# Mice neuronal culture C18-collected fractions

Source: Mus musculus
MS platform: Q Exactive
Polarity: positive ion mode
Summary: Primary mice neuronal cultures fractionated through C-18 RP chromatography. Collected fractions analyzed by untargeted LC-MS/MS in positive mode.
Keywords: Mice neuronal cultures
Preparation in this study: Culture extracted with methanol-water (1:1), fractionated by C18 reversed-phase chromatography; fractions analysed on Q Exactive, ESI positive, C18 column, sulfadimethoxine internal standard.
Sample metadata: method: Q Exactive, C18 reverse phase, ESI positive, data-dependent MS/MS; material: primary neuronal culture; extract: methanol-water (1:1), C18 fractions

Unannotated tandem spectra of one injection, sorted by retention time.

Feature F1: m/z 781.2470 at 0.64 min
- 283.070 | 100
- 543.150 | 45
- 261.088 | 11
- 284.073 | 5
- 544.153 | 5
- 521.156 | 3
- 239.106 | 2

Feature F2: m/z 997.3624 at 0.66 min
- 283.070 | 100
- 521.168 | 34
- 261.088 | 27
- 543.150 | 5
- 284.073 | 5
- 239.106 | 3
- 522.172 | 3
- 499.187 | 3
- 262.091 | 2

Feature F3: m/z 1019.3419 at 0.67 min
- 283.070 | 100
- 543.150 | 55
- 261.088 | 31
- 521.156 | 9
- 544.154 | 7
- 284.073 | 6
- 781.243 | 5
- 239.106 | 4
- 499.185 | 4
- 309.166 | 2
- 262.091 | 2

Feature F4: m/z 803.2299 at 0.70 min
- 283.070 | 100
- 543.150 | 30
- 261.088 | 17
- 803.231 | 9
- 239.106 | 7
- 284.073 | 7
- 544.153 | 3
- 175.119 | 3
- 521.165 | 2
- 262.092 | 2
- 499.186 | 2

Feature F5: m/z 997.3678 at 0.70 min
- 283.070 | 100
- 521.168 | 31
- 261.088 | 25
- 284.073 | 5
- 543.151 | 4
- 499.186 | 3
- 522.171 | 3
- 239.106 | 3

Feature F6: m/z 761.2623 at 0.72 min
- 283.070 | 100
- 261.088 | 31
- 284.073 | 24
- 285.064 | 18
- 523.160 | 10
- 239.106 | 8
- 521.167 | 7
- 522.170 | 7
- 543.150 | 6
- 499.177 | 4
- 262.091 | 4
- 309.166 | 3
- 263.083 | 2

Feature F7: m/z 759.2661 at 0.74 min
- 283.070 | 100
- 521.168 | 18
- 261.088 | 17
- 284.073 | 5
- 543.150 | 3
- 239.106 | 2
- 522.169 | 2

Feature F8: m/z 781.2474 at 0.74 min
- 283.070 | 100
- 543.150 | 42
- 261.088 | 13
- 544.154 | 6
- 284.073 | 5
- 521.156 | 3
- 239.106 | 2

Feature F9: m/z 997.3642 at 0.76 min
- 283.070 | 100
- 521.168 | 31
- 261.088 | 23
- 284.073 | 4
- 543.150 | 4
- 239.106 | 3
- 522.171 | 3
- 499.186 | 3
- 262.092 | 2

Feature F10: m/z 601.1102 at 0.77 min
- 283.070 | 100
- 543.151 | 18
- 261.088 | 15
- 239.106 | 6
- 601.109 | 5
- 284.074 | 5

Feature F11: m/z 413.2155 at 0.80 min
- 175.119 | 100
- 216.123 | 31
- 413.213 | 23
- 234.134 | 12
- 198.112 | 6
- 116.071 | 6
- 158.092 | 4
- 130.098 | 4
- 176.122 | 3
- 377.192 | 2

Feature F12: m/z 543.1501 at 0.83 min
- 283.070 | 100
- 543.151 | 15
- 261.088 | 12
- 284.073 | 6
- 304.100 | 3
